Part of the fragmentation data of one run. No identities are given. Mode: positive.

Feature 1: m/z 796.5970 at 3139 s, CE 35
m/z 309.293: 11, 337.248: 21, 338.295: 3, 497.396: 3, 571.446: 35, 572.533: 12, 589.435: 100, 590.452: 30.

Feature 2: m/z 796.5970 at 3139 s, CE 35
m/z 309.297: 9, 337.294: 16, 571.474: 37, 572.534: 4, 589.473: 100, 590.444: 10.

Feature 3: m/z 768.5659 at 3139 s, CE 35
m/z 485.328: 9, 486.946: 16, 490.747: 9, 496.429: 9, 501.787: 14, 502.571: 14, 503.198: 10, 529.784: 8, 549.232: 12, 571.457: 40, 586.322: 22, 587.183: 29, 589.410: 100, 687.011: 19, 705.261: 18, 708.895: 10, 723.106: 19, 733.410: 19.

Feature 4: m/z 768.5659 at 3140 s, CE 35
m/z 337.187: 17, 420.367: 13, 451.695: 12, 470.430: 12, 472.179: 17, 497.510: 14, 547.348: 18, 565.909: 14, 570.440: 11, 571.614: 11, 572.444: 37, 589.438: 60, 590.517: 100, 600.645: 13, 688.610: 19, 706.546: 11, 724.552: 23, 751.389: 11.

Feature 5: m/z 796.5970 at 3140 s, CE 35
m/z 309.267: 7, 310.380: 8, 337.278: 14, 338.313: 11, 339.381: 6, 493.486: 3, 499.400: 4, 571.385: 9, 572.441: 20, 573.537: 36, 589.663: 24, 590.628: 47, 591.460: 100, 735.162: 4.

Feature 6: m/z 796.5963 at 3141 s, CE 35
m/z 309.312: 9, 337.291: 17, 497.475: 4, 571.423: 36, 572.486: 11, 589.417: 100, 590.441: 25.

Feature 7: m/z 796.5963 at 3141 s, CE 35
m/z 309.279: 12, 310.361: 4, 337.290: 20, 338.313: 10, 497.517: 4, 498.486: 3, 571.442: 25, 572.489: 44, 589.463: 79, 590.512: 100.

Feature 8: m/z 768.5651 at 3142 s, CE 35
m/z 405.494: 8, 431.417: 10, 484.592: 14, 503.383: 16, 547.180: 17, 571.517: 33, 589.509: 100, 609.632: 20, 645.420: 23, 669.673: 13, 687.132: 44, 687.939: 14, 704.281: 17, 705.008: 21, 733.489: 18, 750.366: 13, 751.060: 11, 753.056: 14.

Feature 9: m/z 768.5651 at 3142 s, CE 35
m/z 292.852: 6, 309.056: 5, 337.273: 6, 338.365: 15, 393.882: 6, 501.391: 8, 502.607: 5, 510.181: 5, 519.477: 5, 572.349: 15, 589.378: 13, 590.437: 100, 640.798: 5, 688.274: 17, 706.289: 19, 724.398: 8, 733.863: 7, 752.811: 5.

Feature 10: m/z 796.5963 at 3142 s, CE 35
m/z 309.245: 5, 310.331: 5, 337.308: 8, 338.345: 13, 571.670: 4, 572.494: 12, 573.489: 40, 589.449: 17, 590.457: 41, 591.554: 100.

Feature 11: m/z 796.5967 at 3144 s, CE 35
m/z 309.314: 12, 310.327: 5, 337.282: 17, 338.350: 10, 497.525: 4, 498.499: 5, 571.427: 30, 572.563: 41, 589.429: 78, 590.578: 100.

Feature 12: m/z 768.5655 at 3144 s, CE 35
m/z 339.390: 31, 363.126: 20, 437.312: 15, 461.513: 20, 483.574: 32, 497.779: 17, 499.423: 31, 502.896: 19, 508.751: 16, 559.270: 23, 571.567: 29, 589.535: 100, 591.569: 23, 638.330: 15, 640.549: 24, 669.298: 19, 698.504: 17, 751.085: 25.

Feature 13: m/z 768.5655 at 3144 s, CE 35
m/z 292.922: 13, 337.960: 41, 345.195: 8, 415.410: 11, 441.728: 11, 478.414: 7, 487.345: 11, 502.485: 8, 531.539: 8, 571.954: 11, 572.749: 11, 589.615: 42, 590.622: 100, 612.308: 10, 664.299: 11, 670.268: 10, 733.927: 8, 751.249: 15.

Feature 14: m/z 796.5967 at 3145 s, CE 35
m/z 309.314: 9, 310.358: 9, 337.376: 12, 338.261: 15, 339.377: 8, 499.491: 4, 571.529: 12, 572.541: 18, 573.538: 47, 589.404: 19, 590.666: 71, 591.503: 100.

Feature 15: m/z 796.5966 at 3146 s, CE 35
m/z 309.290: 10, 337.297: 18, 338.383: 3, 497.497: 3, 571.453: 37, 572.528: 10, 589.449: 100, 590.448: 24.

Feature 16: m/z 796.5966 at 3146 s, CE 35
m/z 309.214: 7, 310.260: 5, 337.399: 12, 338.317: 7, 498.398: 4, 571.497: 13, 572.481: 35, 589.467: 34, 590.472: 100.

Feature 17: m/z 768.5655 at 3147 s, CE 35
m/z 289.682: 10, 309.305: 37, 394.400: 21, 423.471: 7, 477.344: 13, 500.520: 37, 502.765: 21, 505.366: 20, 531.755: 30, 571.603: 10, 577.494: 12, 583.787: 17, 589.566: 94, 671.480: 7, 680.752: 49, 687.066: 14, 750.542: 49, 752.608: 100.

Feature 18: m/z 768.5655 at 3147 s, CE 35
m/z 335.401: 6, 489.295: 6, 495.583: 8, 502.426: 7, 505.307: 5, 516.875: 6, 530.674: 6, 571.471: 11, 572.703: 34, 589.782: 30, 590.561: 100, 640.757: 9, 668.252: 8, 671.444: 7, 706.549: 9, 733.138: 9, 734.251: 13, 751.638: 16.

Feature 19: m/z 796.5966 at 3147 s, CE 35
m/z 310.321: 5, 311.286: 4, 337.294: 12, 338.360: 15, 339.397: 8, 499.604: 4, 571.647: 8, 572.516: 19, 573.552: 45, 589.370: 14, 590.615: 65, 591.639: 100.

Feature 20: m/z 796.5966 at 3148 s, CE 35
m/z 309.266: 11, 337.299: 18, 338.337: 3, 497.539: 4, 571.466: 34, 572.546: 11, 589.436: 100, 590.561: 26.

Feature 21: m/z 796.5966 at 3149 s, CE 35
m/z 309.320: 10, 337.295: 17, 497.490: 3, 571.457: 36, 572.561: 5, 589.457: 100, 590.463: 10.

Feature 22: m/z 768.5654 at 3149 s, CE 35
m/z 328.360: 25, 433.082: 49, 482.527: 21, 484.678: 17, 486.709: 61, 489.359: 21, 501.667: 27, 504.700: 34, 531.229: 26, 571.579: 29, 583.220: 13, 589.530: 100, 603.384: 33, 628.880: 48, 659.627: 20, 723.456: 31, 749.771: 77, 750.991: 52.

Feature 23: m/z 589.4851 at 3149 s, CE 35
m/z 311.284: 4, 337.227: 3, 417.410: 4, 463.344: 4, 473.394: 5, 477.413: 13, 479.454: 7, 491.426: 15, 497.473: 28, 505.422: 9, 515.528: 13, 533.453: 5, 553.495: 3, 571.429: 100.

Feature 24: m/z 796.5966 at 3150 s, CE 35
m/z 309.220: 9, 310.353: 9, 337.312: 13, 338.377: 13, 339.310: 10, 571.454: 6, 572.503: 19, 573.458: 46, 589.561: 15, 590.646: 60, 591.616: 100.

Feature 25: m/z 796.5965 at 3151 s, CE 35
m/z 309.295: 11, 337.288: 21, 497.500: 4, 571.440: 36, 572.568: 11, 589.410: 100, 590.492: 25.

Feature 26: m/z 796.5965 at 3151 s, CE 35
m/z 309.324: 8, 310.388: 5, 337.358: 12, 338.354: 9, 571.661: 16, 572.520: 36, 589.500: 39, 590.453: 100.

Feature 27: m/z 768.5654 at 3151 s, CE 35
m/z 390.740: 34, 391.411: 13, 398.881: 22, 538.543: 17, 552.141: 13, 571.352: 57, 574.834: 13, 579.753: 17, 589.384: 96, 609.772: 61, 647.068: 15, 658.681: 31, 663.760: 18, 669.434: 13, 686.477: 19, 687.671: 41, 691.689: 19, 750.717: 100.

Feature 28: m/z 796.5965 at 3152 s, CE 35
m/z 310.324: 7, 337.282: 9, 338.334: 13, 339.383: 7, 479.490: 4, 571.486: 12, 572.658: 23, 573.519: 37, 589.513: 20, 590.658: 63, 591.589: 100.

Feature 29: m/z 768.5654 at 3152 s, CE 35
m/z 309.226: 12, 466.975: 21, 483.729: 7, 485.708: 7, 488.285: 10, 492.544: 8, 501.663: 8, 504.340: 9, 517.088: 16, 544.370: 8, 572.534: 61, 589.302: 49, 590.559: 100, 660.391: 9, 669.433: 7, 672.376: 9, 733.928: 9, 751.074: 21.

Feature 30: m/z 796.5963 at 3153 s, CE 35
m/z 309.264: 11, 337.244: 16, 497.466: 4, 571.457: 34, 572.529: 8, 589.433: 100, 590.525: 23.

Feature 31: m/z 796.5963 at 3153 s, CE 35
m/z 309.318: 8, 310.344: 5, 337.339: 11, 338.363: 9, 498.527: 4, 571.563: 15, 572.484: 36, 589.642: 45, 590.500: 100.

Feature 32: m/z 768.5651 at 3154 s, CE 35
m/z 363.140: 18, 428.316: 11, 473.146: 14, 482.314: 22, 484.266: 17, 491.240: 8, 502.228: 26, 503.431: 18, 509.109: 8, 517.348: 9, 524.318: 14, 529.201: 17, 533.668: 19, 543.734: 23, 571.241: 10, 589.489: 100, 628.403: 20, 687.471: 18.

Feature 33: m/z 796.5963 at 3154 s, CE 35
m/z 309.311: 7, 311.314: 4, 337.283: 13, 338.267: 10, 499.610: 4, 571.550: 8, 572.507: 13, 573.451: 39, 589.686: 23, 590.684: 58, 591.500: 100.

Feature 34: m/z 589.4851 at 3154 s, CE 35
m/z 311.386: 3, 335.394: 3, 337.416: 3, 417.399: 3, 473.409: 3, 477.428: 11, 479.367: 7, 491.444: 15, 497.492: 31, 505.495: 8, 515.406: 11, 519.371: 4, 533.484: 4, 553.564: 4, 571.461: 100.

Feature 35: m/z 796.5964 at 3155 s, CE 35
m/z 309.314: 11, 337.321: 17, 497.486: 4, 571.465: 35, 572.593: 10, 589.468: 100, 590.497: 22.

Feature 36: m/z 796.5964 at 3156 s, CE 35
m/z 309.343: 11, 337.372: 13, 338.306: 12, 498.482: 5, 571.593: 22, 572.534: 41, 589.708: 56, 590.487: 100.

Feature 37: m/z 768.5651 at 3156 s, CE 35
m/z 283.332: 22, 322.312: 10, 430.871: 11, 467.359: 36, 483.371: 26, 485.441: 22, 502.536: 9, 513.504: 10, 587.318: 30, 589.515: 100, 608.729: 13, 627.325: 10, 659.678: 34, 669.925: 12, 687.257: 67, 689.682: 27, 750.996: 33, 751.925: 13.

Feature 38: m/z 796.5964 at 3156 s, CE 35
m/z 309.366: 5, 310.318: 6, 311.263: 3, 337.341: 11, 338.303: 12, 499.558: 3, 571.499: 8, 572.449: 16, 573.464: 42, 589.459: 13, 590.467: 45, 591.480: 100.

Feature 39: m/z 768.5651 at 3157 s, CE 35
m/z 288.334: 8, 353.430: 6, 363.821: 10, 393.483: 9, 395.067: 18, 490.175: 6, 503.107: 22, 572.377: 27, 577.452: 12, 590.538: 100, 643.291: 8, 658.517: 11, 659.747: 8, 663.346: 11, 670.594: 10, 706.331: 42, 734.099: 16, 751.700: 16.

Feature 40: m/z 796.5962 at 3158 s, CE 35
m/z 309.332: 11, 337.302: 17, 497.431: 3, 571.441: 37, 572.487: 11, 589.461: 100, 590.489: 25.

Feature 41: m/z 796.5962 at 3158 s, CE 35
m/z 309.287: 11, 337.300: 17, 497.466: 3, 571.470: 37, 589.438: 100, 590.504: 8.

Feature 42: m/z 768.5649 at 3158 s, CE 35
m/z 309.273: 34, 337.761: 22, 347.241: 24, 391.767: 100, 419.666: 31, 482.443: 51, 483.557: 26, 557.454: 23, 571.448: 46, 588.938: 28, 589.567: 97, 619.419: 19, 687.259: 15, 704.394: 16, 705.247: 45, 705.930: 17, 723.216: 48, 750.666: 61.

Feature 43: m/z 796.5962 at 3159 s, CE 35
m/z 309.235: 6, 310.292: 7, 311.304: 3, 337.339: 11, 338.364: 12, 339.367: 7, 571.551: 8, 572.461: 18, 573.554: 33, 589.456: 18, 590.506: 45, 591.511: 100.

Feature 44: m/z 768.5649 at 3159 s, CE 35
m/z 236.184: 10, 281.002: 7, 338.368: 14, 392.014: 15, 468.282: 9, 484.525: 14, 543.337: 11, 544.638: 8, 571.734: 12, 572.577: 46, 589.535: 44, 590.495: 100, 620.294: 7, 705.867: 10, 706.811: 15, 711.176: 7, 735.074: 7, 750.666: 11.

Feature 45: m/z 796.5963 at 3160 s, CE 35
m/z 309.309: 9, 337.330: 16, 497.390: 3, 571.446: 38, 572.447: 9, 589.480: 100, 590.571: 24.

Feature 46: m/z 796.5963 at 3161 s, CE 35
m/z 309.286: 7, 310.376: 5, 337.288: 12, 338.350: 10, 571.460: 13, 572.565: 39, 589.424: 33, 590.492: 100.

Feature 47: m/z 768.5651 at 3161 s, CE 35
m/z 263.195: 8, 393.477: 23, 435.177: 14, 443.406: 9, 481.422: 10, 483.468: 17, 503.674: 7, 505.374: 8, 515.612: 13, 543.047: 34, 543.750: 8, 571.493: 21, 589.458: 100, 605.085: 10, 614.740: 14, 723.028: 11, 750.409: 18, 752.794: 17.

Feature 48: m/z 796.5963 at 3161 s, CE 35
m/z 309.345: 6, 310.235: 5, 337.386: 10, 338.297: 12, 339.422: 8, 571.544: 10, 572.455: 17, 573.470: 38, 589.473: 16, 590.477: 44, 591.541: 100.

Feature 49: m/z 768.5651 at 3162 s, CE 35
m/z 277.301: 3, 310.241: 7, 393.196: 3, 513.717: 4, 544.473: 4, 571.788: 14, 572.536: 10, 590.500: 100, 611.950: 4, 656.409: 4, 668.512: 6, 697.899: 4, 706.423: 5, 717.268: 4, 751.397: 6.

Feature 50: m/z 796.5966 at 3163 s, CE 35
m/z 309.294: 11, 337.253: 18, 497.414: 3, 571.488: 37, 572.551: 9, 589.502: 100, 590.456: 26.

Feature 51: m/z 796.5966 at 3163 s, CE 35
m/z 309.232: 9, 310.313: 4, 337.281: 16, 338.299: 9, 571.496: 16, 572.460: 39, 589.473: 42, 590.467: 100.

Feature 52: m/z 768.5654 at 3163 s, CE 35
m/z 257.100: 6, 337.237: 4, 483.383: 8, 501.565: 5, 503.044: 4, 504.029: 5, 511.596: 5, 515.749: 6, 543.395: 8, 569.543: 4, 571.585: 15, 589.419: 100, 615.435: 5, 685.769: 5, 687.143: 5, 687.765: 10, 733.156: 5, 751.345: 6.

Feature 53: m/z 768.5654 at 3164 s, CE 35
m/z 298.201: 3, 420.239: 7, 481.207: 3, 485.671: 6, 494.303: 8, 502.653: 5, 504.165: 4, 557.282: 8, 572.681: 22, 590.309: 100, 684.399: 4, 705.329: 4, 706.804: 6, 709.213: 5, 724.031: 10, 734.161: 3, 750.985: 10, 752.124: 8.

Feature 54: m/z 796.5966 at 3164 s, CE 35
m/z 309.197: 7, 310.312: 5, 311.287: 5, 337.325: 9, 338.333: 10, 339.336: 6, 499.605: 5, 571.555: 9, 572.549: 19, 573.577: 36, 589.490: 16, 590.460: 43, 591.528: 100.

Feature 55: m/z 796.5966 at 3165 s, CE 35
m/z 309.314: 11, 337.277: 16, 338.322: 3, 571.491: 39, 572.551: 10, 589.464: 100, 590.472: 24.

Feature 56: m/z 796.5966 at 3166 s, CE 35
m/z 309.302: 9, 337.288: 17, 571.465: 37, 589.451: 100, 590.501: 8.

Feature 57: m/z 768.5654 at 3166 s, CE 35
m/z 280.871: 7, 395.223: 6, 411.279: 5, 484.443: 7, 485.514: 16, 501.284: 5, 506.255: 6, 515.559: 6, 571.487: 21, 589.508: 100, 609.591: 5, 622.583: 5, 669.950: 6, 705.360: 13, 723.388: 5, 724.443: 5, 733.661: 19, 751.477: 5.

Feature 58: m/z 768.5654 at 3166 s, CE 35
m/z 280.212: 5, 355.117: 7, 412.803: 5, 525.495: 10, 546.431: 7, 571.686: 5, 572.449: 49, 589.509: 57, 590.601: 100, 612.155: 6, 628.510: 6, 636.823: 5, 659.697: 7, 670.658: 8, 690.430: 6, 705.514: 5, 751.601: 25, 752.555: 7.

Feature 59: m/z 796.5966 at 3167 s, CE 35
m/z 309.302: 5, 310.372: 6, 311.369: 4, 337.306: 9, 338.202: 9, 339.241: 5, 499.455: 4, 571.647: 12, 572.505: 18, 573.569: 44, 589.577: 22, 590.453: 40, 591.477: 100.

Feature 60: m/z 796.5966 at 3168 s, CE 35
m/z 309.285: 10, 337.360: 17, 497.540: 4, 571.481: 39, 572.512: 11, 589.445: 100, 590.493: 25.

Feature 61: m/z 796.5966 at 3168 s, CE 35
m/z 309.218: 13, 310.274: 5, 337.415: 16, 338.345: 11, 498.521: 4, 571.699: 25, 572.604: 37, 589.505: 53, 590.425: 100.

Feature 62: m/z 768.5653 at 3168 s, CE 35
m/z 307.301: 4, 350.857: 5, 447.715: 6, 502.531: 6, 528.962: 8, 543.231: 3, 571.435: 18, 589.549: 100, 661.000: 3, 668.727: 7, 669.566: 6, 687.279: 7, 704.958: 6, 750.551: 9.

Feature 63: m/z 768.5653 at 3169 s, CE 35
m/z 337.370: 17, 338.380: 9, 450.351: 8, 491.402: 8, 544.585: 13, 571.808: 28, 572.522: 50, 574.332: 9, 589.539: 39, 590.502: 100, 593.401: 10, 613.114: 12, 646.497: 10, 670.626: 12, 688.554: 11, 706.640: 8, 734.070: 15, 751.389: 24.

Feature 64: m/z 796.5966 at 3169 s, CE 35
m/z 309.347: 6, 310.240: 8, 311.280: 6, 337.261: 12, 338.333: 8, 339.236: 8, 493.427: 4, 499.694: 3, 571.585: 8, 572.700: 27, 573.570: 29, 589.508: 20, 590.492: 40, 591.508: 100.

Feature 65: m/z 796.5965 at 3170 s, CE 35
m/z 309.283: 10, 337.267: 17, 497.418: 4, 571.448: 39, 572.492: 10, 589.459: 100, 590.467: 24.

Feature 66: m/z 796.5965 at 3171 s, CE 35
m/z 309.271: 9, 310.304: 4, 337.224: 14, 338.381: 11, 498.459: 3, 571.565: 14, 572.469: 35, 589.442: 33, 590.449: 100.

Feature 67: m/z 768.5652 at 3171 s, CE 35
m/z 309.295: 6, 391.236: 4, 497.344: 3, 501.591: 4, 543.381: 6, 571.054: 7, 571.705: 12, 589.372: 100, 593.391: 4, 659.226: 9, 677.402: 4, 680.353: 5, 687.510: 5, 705.294: 14, 722.723: 8, 733.409: 17, 750.774: 7, 751.393: 6.

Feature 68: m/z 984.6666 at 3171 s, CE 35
m/z 335.317: 8, 337.315: 10, 597.422: 24, 615.417: 100.

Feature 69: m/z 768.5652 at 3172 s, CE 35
m/z 310.243: 6, 337.265: 7, 341.174: 6, 477.367: 7, 491.567: 14, 572.457: 20, 576.396: 6, 586.400: 7, 589.374: 34, 590.480: 100, 598.053: 11, 687.696: 12, 705.395: 17, 706.405: 18, 734.431: 12, 749.982: 7, 751.477: 25, 752.252: 9.

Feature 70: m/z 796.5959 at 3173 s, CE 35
m/z 309.272: 10, 337.258: 18, 497.433: 4, 571.424: 38, 572.565: 11, 589.424: 100, 590.481: 28.

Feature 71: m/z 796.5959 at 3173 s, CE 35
m/z 309.278: 9, 310.327: 6, 337.171: 13, 338.391: 10, 498.587: 3, 571.618: 18, 572.465: 43, 589.611: 39, 590.468: 100.

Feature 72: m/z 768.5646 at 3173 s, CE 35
m/z 309.213: 5, 337.304: 10, 485.848: 3, 543.465: 6, 571.448: 32, 588.813: 7, 589.423: 100, 669.760: 5, 686.690: 3, 687.445: 6, 705.232: 8, 733.286: 8, 750.375: 7.

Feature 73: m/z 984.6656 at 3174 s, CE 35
m/z 335.301: 10, 337.271: 9, 523.513: 4, 597.521: 27, 615.456: 100.

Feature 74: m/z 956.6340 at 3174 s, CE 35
m/z 325.193: 4, 355.971: 10, 357.016: 5, 359.201: 4, 373.093: 4, 429.951: 5, 431.220: 7, 446.363: 5, 519.355: 5, 531.548: 5, 537.485: 4, 597.307: 28, 614.944: 20, 615.686: 100, 759.285: 4, 776.663: 6, 874.729: 5, 919.301: 5.

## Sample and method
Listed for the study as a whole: Physcomitrium patens, blank sample
MS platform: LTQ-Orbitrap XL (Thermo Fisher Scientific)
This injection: treatment: 34S treatment; organism: Physcomitrium patens; strain: Gransden
Data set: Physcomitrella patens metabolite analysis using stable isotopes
